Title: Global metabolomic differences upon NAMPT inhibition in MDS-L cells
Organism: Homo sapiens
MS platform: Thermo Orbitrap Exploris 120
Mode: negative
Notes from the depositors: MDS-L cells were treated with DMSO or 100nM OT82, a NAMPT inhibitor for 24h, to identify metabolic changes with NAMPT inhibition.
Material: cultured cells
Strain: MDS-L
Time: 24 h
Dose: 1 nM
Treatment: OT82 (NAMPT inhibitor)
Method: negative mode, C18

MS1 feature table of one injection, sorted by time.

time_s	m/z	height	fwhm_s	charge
179	198.932	9.4e4	10	-
179	239.093	3.2e4	3	-
179	147.019	4.0e4	16	-
179	311.296	3.1e5	4	1
179	194.049	9.4e4	28	-
179	862.553	8.2e4	5	-
179	641.591	6.9e4	3	-
179	704.568	5.5e4	4	-
179	617.482	5.4e4	13	-
179	517.393	4.9e4	9	-
179	407.283	4.0e4	4	-
179	122.024	3.4e4	3	-
179	394.299	3.0e4	1	-
179	513.365	2.9e4	4	-
180	421.148	4.5e4	7	-
180	341.270	4.5e4	4	-
180	473.283	4.3e4	3	-
180	182.989	4.1e4	21	-
180	128.933	4.1e4	12	-
180	399.975	4.0e4	14	-
180	832.511	3.5e4	3	-
180	366.222	3.4e4	2	-
180	391.289	3.4e4	1	-
180	155.035	3.3e4	7	-
180	149.945	3.2e4	4	-
180	315.109	2.9e4	3	-
180	68.002	4.1e4	11	-
180	134.047	3.8e4	12	-
180	173.118	3.5e4	7	-
180	96.020	3.2e4	5	-
180	141.924	3.2e4	2	-
180	201.041	3.1e4	3	-
181	307.195	4.5e4	4	-
181	136.893	5.0e4	2	-
181	289.093	3.3e4	7	-
181	158.912	3.0e4	4	-
181	82.954	3.2e5	43	-
181	147.959	2.2e5	186	-
181	231.051	5.1e4	11	-
181	185.045	4.2e4	2	-
181	585.360	3.5e4	5	-
181	221.067	5.3e4	9	-
181	275.114	4.3e4	9	-
181	128.942	4.3e4	19	-
181	155.071	4.2e4	23	-
181	307.095	4.1e4	5	-
181	199.098	3.4e4	2	-
181	179.056	3.4e4	4	-
181	239.060	3.1e4	4	-
181	210.044	3.1e4	4	-
181	119.035	3.0e4	2	-
181	367.215	2.9e4	2	-
182	288.778	3.3e4	4	-
182	185.118	5.6e4	9	-
182	121.944	5.3e4	4	-
182	215.033	4.4e4	8	-
182	160.868	4.3e4	8	-
182	172.958	3.8e4	5	-
182	227.129	3.7e4	3	-
182	181.014	3.4e4	4	-
182	213.113	3.1e4	2	-
182	227.015	5.8e4	9	-
182	403.289	3.8e4	2	-
182	157.872	3.7e4	3	-
182	211.061	3.6e4	2	-
182	337.311	1.0e5	3	-
182	211.134	4.2e4	3	-
182	220.968	3.9e4	3	-
182	269.103	3.0e4	3	-
183	117.019	4.4e4	6	-
183	212.979	4.3e4	26	-
183	570.331	3.0e4	4	-
183	315.145	4.2e4	3	-
183	169.087	4.0e4	17	-
183	210.044	3.1e4	1	-
183	227.056	2.9e4	2	-
184	789.592	5.4e4	2	-
184	158.912	5.0e4	2	-
184	299.114	4.6e4	8	-
184	285.134	3.6e4	2	-
184	729.625	3.1e5	3	1
184	495.318	1.3e5	3	1
184	340.210	1.2e5	2	-
184	807.603	5.5e4	2	-
184	588.528	4.7e4	2	-
184	257.139	4.5e4	10	-
184	614.563	3.7e4	8	-
184	122.024	3.4e4	2	-
184	295.095	3.1e4	2	-
184	511.473	2.8e5	2	1
184	533.455	2.5e5	2	1
184	395.151	2.0e5	3	1
184	301.238	1.5e5	2	1
184	212.999	4.4e4	9	-
184	163.912	4.3e4	4	-
184	271.082	4.2e4	9	-
184	291.210	4.2e4	1	-
184	79.018	3.9e4	2	-
184	323.220	2.8e5	3	1
184	313.192	1.8e5	3	1
184	561.438	9.7e4	3	1
184	137.987	4.8e4	4	-
184	320.190	4.7e4	7	-
184	116.893	4.1e4	22	-
184	171.832	3.9e4	9	-
184	113.024	3.6e4	12	-
184	329.124	3.1e4	3	-
185	146.966	1.3e5	33	-
185	227.074	4.6e4	14	-
185	297.244	4.3e4	17	-
185	185.045	4.1e4	5	-
185	395.293	4.1e4	16	-
185	276.054	3.7e4	10	-
185	373.297	3.5e4	5	-
185	249.078	3.0e4	6	-
185	528.273	3.0e4	6	-
185	116.909	2.9e4	5	-
185	99.926	3.1e5	23	-
185	116.964	4.1e4	8	-
185	93.021	1.6e5	89	-
185	100.926	6.5e4	3	-
185	211.061	3.6e4	2	-
185	197.022	3.5e4	2	-
185	329.160	3.2e4	5	-
185	653.458	4.8e4	8	-
185	572.481	4.0e4	7	-
186	241.996	5.7e4	11	-
186	487.268	4.6e4	11	-
186	166.023	3.7e4	4	-
186	302.073	3.7e4	4	-
186	301.093	3.0e4	2	-
186	349.236	8.5e4	2	-
186	242.176	5.2e4	7	-
186	199.098	4.9e4	2	-
186	96.009	4.2e4	6	-
186	654.440	4.1e4	8	-
186	289.129	3.6e4	10	-
186	559.471	3.3e4	1	-
186	210.044	3.3e4	2	-
186	213.113	3.2e4	2	-
186	95.025	3.2e4	6	-
186	369.267	3.1e4	6	-
186	521.334	3.0e4	2	-
186	157.872	3.0e4	3	-
186	271.228	2.9e4	2	-
186	377.236	2.1e5	2	-
186	363.252	1.7e5	3	-
186	755.641	7.9e4	2	1
186	421.166	5.1e4	2	-
186	339.207	4.4e4	3	-
186	261.098	4.3e4	19	-
186	80.002	4.2e4	8	-
186	163.040	4.0e4	2	-
186	145.039	4.0e4	4	-
186	399.252	3.0e4	5	-
187	327.254	4.6e4	3	-
187	698.471	4.0e4	2	-
187	116.912	3.0e4	6	-
187	417.211	4.9e4	22	-
187	812.535	4.2e4	11	-
187	207.012	3.9e4	5	-
187	158.912	3.3e4	3	-
187	289.093	3.3e4	7	-
187	715.512	5.1e4	3	-
187	156.912	4.3e4	3	-
187	145.027	4.3e4	11	-
187	450.297	4.2e4	5	-
187	611.329	4.2e4	15	-
187	317.124	3.8e4	5	-
187	101.934	3.8e4	6	-
187	301.093	3.8e4	2	-
187	257.067	3.6e4	5	-
187	116.946	3.3e4	12	-
187	269.103	3.1e4	4	-
187	868.607	3.0e4	2	-
188	702.597	4.7e4	28	-
188	141.924	4.3e4	13	-
188	521.387	4.1e4	2	-
188	301.129	3.8e4	18	-
188	117.019	3.6e4	3	-
188	538.377	3.2e4	4	-
188	411.170	3.0e4	3	-
188	594.376	9.8e4	7	-
188	451.292	4.4e4	7	-
188	857.518	3.5e4	2	-
188	257.176	3.5e4	2	-
188	404.328	3.3e4	4	-
189	116.972	1.3e5	13	-
189	79.030	6.9e4	3	-
189	750.544	5.3e4	7	-
189	345.028	4.2e4	2	-
189	269.212	4.0e4	8	-
189	99.045	3.7e4	8	-
189	612.385	3.5e4	7	-
189	138.020	3.4e4	5	-
189	145.039	3.2e4	2	-
189	211.061	3.1e4	9	-
189	249.153	3.0e4	3	-
189	215.129	2.9e4	1	-
189	171.030	4.7e4	16	-
